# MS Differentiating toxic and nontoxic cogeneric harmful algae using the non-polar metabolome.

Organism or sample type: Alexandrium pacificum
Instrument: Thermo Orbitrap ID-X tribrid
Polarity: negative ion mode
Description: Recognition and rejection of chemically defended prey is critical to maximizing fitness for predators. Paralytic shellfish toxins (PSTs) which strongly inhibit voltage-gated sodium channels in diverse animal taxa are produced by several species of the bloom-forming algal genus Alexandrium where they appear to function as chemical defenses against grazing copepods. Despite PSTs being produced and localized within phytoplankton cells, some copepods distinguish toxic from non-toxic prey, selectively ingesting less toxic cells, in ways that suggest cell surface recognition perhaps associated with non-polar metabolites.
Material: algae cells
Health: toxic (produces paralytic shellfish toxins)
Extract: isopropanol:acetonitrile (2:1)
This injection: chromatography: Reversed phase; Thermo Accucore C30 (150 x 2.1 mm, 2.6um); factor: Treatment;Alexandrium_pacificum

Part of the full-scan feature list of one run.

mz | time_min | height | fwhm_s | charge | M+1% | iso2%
746.675 | 4.03 | 2.3e5 | 5 | - | - | -
694.571 | 4.03 | 2.1e5 | 19 | - | - | -
921.704 | 4.03 | 1.9e5 | 11 | - | - | -
553.483 | 4.04 | 9.2e5 | 6 | 1 | 43 | -
771.527 | 4.04 | 8.9e5 | 3 | 1 | 36 | -
547.511 | 4.04 | 6.8e5 | 5 | 1 | 39 | -
816.576 | 4.04 | 6.4e5 | 4 | 1 | 48 | -
1026.254 | 4.04 | 5.1e5 | 4 | 1 | 54 | -
705.542 | 4.04 | 5.1e5 | 3 | 1 | 46 | 28
752.649 | 4.04 | 4.8e5 | 11 | 1 | 37 | -
1025.254 | 4.04 | 4.5e5 | 4 | - | - | -
733.599 | 4.04 | 4.4e5 | 18 | - | - | -
973.965 | 4.04 | 4.0e5 | 3 | - | - | -
639.584 | 4.04 | 4.0e5 | 5 | - | - | -
792.644 | 4.04 | 3.8e5 | 6 | - | - | -
537.454 | 4.04 | 2.1e5 | 8 | - | - | -
741.516 | 4.05 | 1.3e6 | 8 | 1 | 54 | 45
751.682 | 4.05 | 2.1e5 | 9 | - | - | -
1451.016 | 4.06 | 3.2e5 | 3 | - | - | -
1265.983 | 4.06 | 2.0e5 | 13 | - | - | -
585.502 | 4.06 | 1.9e5 | 6 | - | - | -
1588.037 | 4.07 | 1.8e6 | 4 | 1 | 95 | 58
620.570 | 4.08 | 1.7e6 | 9 | 1 | 20 | -
197.808 | 4.08 | 6.3e5 | 7 | - | - | -
797.516 | 4.08 | 4.6e5 | 6 | - | - | -
1593.111 | 4.08 | 3.0e5 | 4 | 1 | 101 | 65
743.521 | 4.08 | 2.0e5 | 7 | - | - | -
877.678 | 4.09 | 2.3e5 | 8 | - | - | -
873.537 | 4.10 | 2.9e5 | 4 | - | - | -
907.761 | 4.10 | 2.1e5 | 18 | - | - | -
847.604 | 4.10 | 1.9e5 | 3 | - | - | -
861.502 | 4.11 | 9.6e5 | 7 | 1 | 53 | -
195.811 | 4.11 | 5.5e5 | 7 | - | - | -
581.478 | 4.11 | 4.5e5 | 19 | 1 | 52 | -
745.526 | 4.11 | 4.4e5 | 5 | 1 | 54 | -
199.805 | 4.11 | 4.4e5 | 4 | - | - | -
173.436 | 4.11 | 3.1e5 | 8 | - | - | -
299.099 | 4.11 | 2.9e5 | 26 | - | - | -
793.620 | 4.11 | 2.4e5 | 22 | - | - | -
527.412 | 4.12 | 1.2e6 | 4 | 1 | 31 | -
731.489 | 4.12 | 1.1e6 | 4 | 1 | 61 | -
701.500 | 4.12 | 8.2e5 | 4 | 1 | 42 | -
737.630 | 4.12 | 6.0e5 | 13 | - | - | -
760.521 | 4.12 | 4.1e5 | 5 | - | - | -
466.435 | 4.12 | 3.7e5 | 13 | - | - | -
566.487 | 4.12 | 2.6e5 | 18 | - | - | -
661.469 | 4.12 | 2.5e5 | 3 | - | - | -
709.562 | 4.12 | 2.5e5 | 6 | - | - | -
636.529 | 4.12 | 2.5e5 | 4 | - | - | -
694.643 | 4.12 | 2.3e5 | 7 | - | - | -
651.520 | 4.12 | 2.1e5 | 6 | - | - | -
493.427 | 4.12 | 2.0e5 | 4 | - | - | -
714.531 | 4.12 | 2.0e5 | 4 | - | - | -
411.348 | 4.12 | 2.0e5 | 11 | - | - | -
775.496 | 4.13 | 1.7e6 | 4 | 1 | 52 | -
763.682 | 4.13 | 4.8e5 | 6 | - | - | -
722.602 | 4.13 | 3.6e5 | 6 | - | - | -
495.454 | 4.13 | 3.1e5 | 3 | - | - | -
795.636 | 4.13 | 2.0e5 | 6 | - | - | -
730.503 | 4.13 | 2.0e5 | 6 | - | - | -
639.520 | 4.13 | 1.9e5 | 4 | - | - | -
632.489 | 4.14 | 7.0e5 | 4 | 1 | 55 | -
774.500 | 4.14 | 4.5e5 | 4 | - | - | -
623.525 | 4.14 | 3.9e5 | 8 | 1 | 45 | -
817.657 | 4.14 | 2.5e5 | 27 | 1 | 67 | -
231.932 | 4.15 | 2.7e5 | 5 | - | - | -
425.364 | 4.15 | 2.4e5 | 5 | - | - | -
759.518 | 4.16 | 8.2e5 | 8 | - | - | -
647.508 | 4.16 | 2.2e5 | 6 | - | - | -
1572.057 | 4.16 | 2.0e5 | 2 | - | - | -
751.679 | 4.16 | 2.0e5 | 8 | - | - | -
551.542 | 4.17 | 9.1e5 | 20 | - | - | -
609.573 | 4.17 | 4.0e5 | 28 | - | - | -
727.515 | 4.17 | 2.9e5 | 7 | - | - | -
762.508 | 4.17 | 2.6e5 | 5 | - | - | -
858.610 | 4.18 | 5.8e5 | 4 | 1 | 49 | -
797.558 | 4.18 | 2.7e5 | 6 | - | - | -
788.522 | 4.18 | 2.6e5 | 7 | 1 | 74 | -
932.647 | 4.20 | 7.3e5 | 4 | 1 | 52 | -
870.593 | 4.20 | 2.6e5 | 4 | - | - | -
847.558 | 4.20 | 2.5e5 | 4 | - | - | -
810.574 | 4.21 | 6.8e5 | 4 | 1 | 52 | -
662.477 | 4.21 | 3.4e5 | 3 | - | - | -
743.532 | 4.22 | 3.2e5 | 4 | - | - | -
838.569 | 4.22 | 2.5e5 | 4 | - | - | -
690.531 | 4.23 | 1.2e6 | 4 | - | - | -
594.518 | 4.23 | 4.4e5 | 6 | - | - | -
816.576 | 4.23 | 4.1e5 | 6 | 1 | 54 | -
623.589 | 4.23 | 4.0e5 | 8 | - | - | -
653.600 | 4.23 | 3.7e5 | 22 | - | - | -
771.518 | 4.23 | 3.6e5 | 5 | - | - | -
779.677 | 4.24 | 5.2e5 | 12 | - | - | -
697.554 | 4.24 | 4.4e5 | 27 | - | - | -
574.484 | 4.24 | 3.6e5 | 4 | - | - | -
688.477 | 4.24 | 2.6e5 | 3 | - | - | -
762.634 | 4.24 | 2.5e5 | 7 | - | - | -
945.577 | 4.25 | 4.2e5 | 4 | - | - | -
767.531 | 4.25 | 4.2e5 | 6 | 1 | 45 | -
491.448 | 4.25 | 2.4e5 | 4 | - | - | -
566.486 | 4.25 | 2.2e5 | 7 | - | - | -
593.515 | 4.26 | 1.3e6 | 7 | - | - | -
623.536 | 4.26 | 9.7e5 | 5 | 1 | 44 | -
675.465 | 4.26 | 9.4e5 | 5 | 1 | 43 | -
760.513 | 4.26 | 8.6e5 | 5 | 1 | 39 | -
734.639 | 4.26 | 7.1e5 | 8 | - | - | -
701.480 | 4.26 | 4.7e5 | 4 | 1 | 54 | -
691.535 | 4.26 | 4.4e5 | 4 | - | - | -
552.546 | 4.26 | 3.6e5 | 22 | - | - | -
527.412 | 4.26 | 3.5e5 | 7 | - | - | -
681.640 | 4.26 | 2.3e5 | 23 | - | - | -
764.613 | 4.26 | 2.2e5 | 4 | - | - | -
752.613 | 4.26 | 2.2e5 | 11 | 1 | 73 | -
610.513 | 4.26 | 2.1e5 | 6 | - | - | -
753.662 | 4.26 | 2.0e5 | 10 | - | - | -
652.596 | 4.27 | 1.3e6 | 10 | - | - | -
832.616 | 4.27 | 1.3e6 | 4 | 1 | 50 | -
465.432 | 4.27 | 1.2e6 | 4 | - | - | -
749.630 | 4.27 | 1.2e6 | 8 | - | - | -
763.682 | 4.27 | 7.8e5 | 8 | - | - | -
158.975 | 4.27 | 7.3e5 | 12 | - | - | -
865.530 | 4.27 | 5.0e5 | 3 | - | - | -
709.635 | 4.27 | 4.7e5 | 14 | - | - | -
596.534 | 4.27 | 4.4e5 | 5 | - | - | -
808.676 | 4.27 | 4.1e5 | 24 | 1 | 71 | -
787.513 | 4.27 | 4.0e5 | 3 | - | - | -
679.552 | 4.27 | 3.7e5 | 8 | - | - | -
832.712 | 4.27 | 3.7e5 | 7 | - | - | -
921.741 | 4.27 | 3.5e5 | 6 | - | - | -
749.703 | 4.27 | 3.4e5 | 8 | 1 | 48 | -
845.724 | 4.27 | 3.4e5 | 23 | - | - | -
804.681 | 4.27 | 3.1e5 | 24 | - | - | -
876.738 | 4.27 | 3.0e5 | 23 | - | - | -
714.553 | 4.27 | 2.7e5 | 14 | - | - | -
758.579 | 4.27 | 2.7e5 | 7 | - | - | -
779.604 | 4.27 | 2.6e5 | 7 | - | - | -
878.718 | 4.27 | 2.5e5 | 9 | - | - | -
803.641 | 4.27 | 2.5e5 | 7 | - | - | -
698.558 | 4.27 | 2.5e5 | 9 | - | - | -
645.582 | 4.27 | 2.5e5 | 14 | - | - | -
674.468 | 4.27 | 2.4e5 | 3 | - | - | -
699.551 | 4.27 | 2.1e5 | 4 | - | - | -
763.719 | 4.27 | 2.0e5 | 4 | - | - | -
836.671 | 4.27 | 2.0e5 | 22 | - | - | -
585.501 | 4.27 | 1.9e5 | 4 | - | - | -
630.477 | 4.28 | 1.7e6 | 4 | 1 | 39 | -
707.489 | 4.28 | 1.3e6 | 4 | 1 | 40 | -
703.624 | 4.28 | 1.1e6 | 6 | - | - | -
763.646 | 4.28 | 9.8e5 | 14 | - | - | -
675.593 | 4.28 | 6.9e5 | 8 | - | - | -
833.688 | 4.28 | 5.9e5 | 7 | - | - | -
779.677 | 4.28 | 5.5e5 | 4 | - | - | -
173.435 | 4.28 | 3.8e5 | 5 | - | - | -
609.582 | 4.28 | 3.3e5 | 4 | - | - | -
905.709 | 4.28 | 3.3e5 | 2 | - | - | -
950.624 | 4.28 | 3.2e5 | 4 | - | - | -
837.683 | 4.28 | 3.0e5 | 6 | 1 | 63 | -
875.699 | 4.28 | 3.0e5 | 4 | - | - | -
949.620 | 4.28 | 2.9e5 | 12 | - | - | -
715.546 | 4.28 | 2.4e5 | 12 | - | - | -
817.729 | 4.28 | 2.3e5 | 4 | 1 | 70 | -
721.562 | 4.28 | 2.2e5 | 7 | - | - | -
905.782 | 4.28 | 2.1e5 | 3 | - | - | -
859.703 | 4.28 | 2.0e5 | 8 | - | - | -
641.528 | 4.28 | 2.0e5 | 12 | - | - | -
778.628 | 4.28 | 1.9e5 | 7 | - | - | -
665.609 | 4.29 | 1.2e6 | 6 | - | - | -
750.500 | 4.29 | 8.8e5 | 4 | - | - | -
759.518 | 4.29 | 8.8e5 | 6 | 1 | 44 | 38
623.598 | 4.29 | 8.2e5 | 7 | 1 | 50 | -
793.693 | 4.29 | 6.5e5 | 19 | - | - | -
707.656 | 4.29 | 4.4e5 | 7 | - | - | -
595.494 | 4.29 | 4.3e5 | 39 | - | - | -
745.635 | 4.29 | 3.8e5 | 9 | - | - | -
777.589 | 4.29 | 3.8e5 | 5 | - | - | -
781.656 | 4.29 | 3.3e5 | 7 | - | - | -
831.672 | 4.29 | 3.1e5 | 15 | - | - | -
383.353 | 4.29 | 3.0e5 | 6 | - | - | -
790.665 | 4.29 | 2.9e5 | 7 | - | - | -
708.587 | 4.29 | 2.9e5 | 4 | - | - | -
767.641 | 4.29 | 2.7e5 | 14 | - | - | -
661.614 | 4.29 | 2.7e5 | 5 | - | - | -
739.646 | 4.29 | 2.3e5 | 5 | - | - | -
711.570 | 4.29 | 2.1e5 | 5 | - | - | -
582.545 | 4.29 | 2.0e5 | 6 | - | - | -
909.741 | 4.29 | 2.0e5 | 5 | - | - | -
824.671 | 4.29 | 1.9e5 | 10 | - | - | -
688.492 | 4.29 | 1.8e6 | 5 | 1 | 39 | -
997.647 | 4.29 | 1.8e6 | 4 | 1 | 61 | 26
565.556 | 4.29 | 1.5e6 | 4 | 1 | 50 | -
854.564 | 4.29 | 1.5e6 | 4 | 1 | 48 | 18
713.549 | 4.29 | 5.3e5 | 7 | - | - | -
638.544 | 4.29 | 4.5e5 | 6 | - | - | -
1423.054 | 4.29 | 3.1e5 | 3 | 1 | 101 | -
963.787 | 4.29 | 3.0e5 | 7 | 1 | 65 | -
397.369 | 4.29 | 3.0e5 | 7 | - | - | -
923.756 | 4.29 | 2.3e5 | 5 | - | - | -
723.642 | 4.29 | 2.0e5 | 17 | - | - | -
1333.001 | 4.30 | 3.1e5 | 2 | - | - | -
738.670 | 4.30 | 2.7e5 | 8 | - | - | -
934.780 | 4.30 | 2.4e5 | 8 | - | - | -
